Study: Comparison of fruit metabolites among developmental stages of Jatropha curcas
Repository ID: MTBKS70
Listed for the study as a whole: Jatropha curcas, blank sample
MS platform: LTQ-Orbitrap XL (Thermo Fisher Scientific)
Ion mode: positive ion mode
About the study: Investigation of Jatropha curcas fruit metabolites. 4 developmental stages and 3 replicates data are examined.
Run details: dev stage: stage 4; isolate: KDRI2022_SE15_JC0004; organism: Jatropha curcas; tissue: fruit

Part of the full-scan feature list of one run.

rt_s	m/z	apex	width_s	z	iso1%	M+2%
1102	436.218	2.3e5	10	1	18	-
1102	419.191	1.0e5	10	-	-	-
1102	443.149	7.7e4	8	-	-	-
1102	441.173	6.8e4	8	-	-	-
1102	415.449	4.8e4	15	2	47	-
1102	318.202	3.3e4	8	-	-	-
1104	147.044	2.6e5	6	-	-	-
1104	397.071	8.5e4	10	-	-	-
1104	1170.113	7.5e4	10	1	56	-
1104	295.165	5.2e4	8	-	-	-
1104	183.031	4.9e4	8	-	-	-
1104	161.050	4.5e4	15	-	-	-
1104	349.089	4.1e4	8	-	-	-
1106	983.064	2.1e5	11	1	44	20
1106	332.218	1.4e5	8	-	-	-
1106	170.097	5.2e4	294	-	-	-
1107	165.055	1.6e5	9	-	-	-
1107	467.119	1.0e5	11	1	27	22
1107	673.065	3.8e4	19	-	-	-
1109	209.544	2.0e5	13	2	22	-
1109	420.187	1.1e5	13	1	18	-
1109	383.072	9.0e4	13	-	-	-
1109	389.217	6.2e4	49	1	23	-
1109	138.055	5.1e4	11	-	-	-
1111	694.235	2.6e5	7	1	33	-
1111	361.090	2.5e5	11	1	17	-
1111	356.134	2.2e5	11	1	15	-
1111	358.081	2.2e5	9	2	34	-
1111	1006.211	1.6e5	9	1	45	-
1111	1039.267	1.2e5	7	1	68	-
1111	377.063	1.1e5	9	-	-	-
1111	979.466	1.0e5	9	2	84	-
1111	699.190	1.0e5	9	-	-	-
1111	527.131	9.9e4	7	2	72	-
1111	218.550	7.4e4	13	-	-	-
1111	350.092	5.6e4	7	-	-	-
1111	947.382	5.1e4	9	1	51	-
1111	288.017	4.4e4	11	-	-	-
1111	721.172	4.2e4	7	-	-	-
1111	677.208	4.2e4	7	-	-	-
1111	222.069	3.9e4	7	-	-	-
1111	450.098	3.8e4	7	-	-	-
1111	453.061	3.6e4	9	-	-	-
1111	439.033	3.5e4	11	-	-	-
1111	225.553	3.4e4	9	-	-	-
1113	230.058	1.6e5	11	2	24	-
1113	339.097	8.9e4	11	-	-	-
1113	455.077	3.9e4	11	-	-	-
1113	661.299	3.7e4	17	-	-	-
1113	201.556	3.4e4	9	-	-	-
1113	384.165	3.4e4	7	-	-	-
1113	514.069	3.4e4	9	-	-	-
1114	668.110	2.9e5	17	1	33	7
1114	235.169	4.5e4	16	-	-	-
1116	449.108	1.3e5	9	1	20	-
1116	389.240	8.3e4	9	-	-	-
1116	257.048	4.1e4	9	-	-	-
1116	398.524	4.1e4	7	-	-	-
1118	487.192	5.4e4	8	-	-	-
1118	415.699	4.0e4	50	-	-	-
1120	1155.277	2.8e5	10	1	72	29
1120	611.161	2.5e5	11	1	22	-
1120	307.092	2.0e5	10	-	-	-
1120	225.076	1.8e5	10	-	-	-
1120	404.155	1.0e5	10	-	-	-
1120	952.106	7.8e4	11	1	62	-
1120	302.207	4.8e4	8	-	-	-
1120	207.065	4.3e4	8	-	-	-
1122	102.034	9.0e4	52	-	-	-
1122	235.186	9.0e4	133	-	-	-
1122	235.175	7.9e4	86	-	-	-
1122	541.615	6.8e4	24	-	-	-
1124	445.266	6.0e4	8	-	-	-
1124	435.129	5.7e4	10	-	-	-
1126	185.081	1.9e5	9	-	-	-
1126	347.134	1.4e5	9	-	-	-
1126	265.155	9.7e4	9	-	-	-
1126	386.124	6.6e4	11	1	18	-
1126	404.134	4.8e4	9	-	-	-
1128	130.008	3.1e5	49	-	-	-
1128	199.029	2.7e5	635	-	-	-
1128	867.214	2.3e5	11	1	51	-
1128	355.102	1.5e5	9	1	14	-
1128	652.115	7.3e4	9	1	29	-
1128	329.175	6.6e4	9	-	-	-
1128	465.066	4.8e4	7	-	-	-
1128	130.159	4.3e4	33	-	-	-
1128	563.331	4.2e4	33	-	-	-
1128	553.930	3.3e4	15	-	-	-
1130	132.004	1.4e5	271	-	-	-
1130	261.087	4.8e4	7	-	-	-
1130	829.219	4.1e4	11	-	-	-
1130	193.050	3.9e4	7	-	-	-
1132	171.149	3.6e5	60	-	-	-
1132	361.851	6.0e4	9	-	-	-
1132	335.134	6.0e4	11	-	-	-
1132	595.166	4.5e4	11	-	-	-
1132	180.066	4.1e4	11	-	-	-
1133	997.080	1.3e5	18	1	41	19
1133	475.145	8.8e4	9	-	-	-
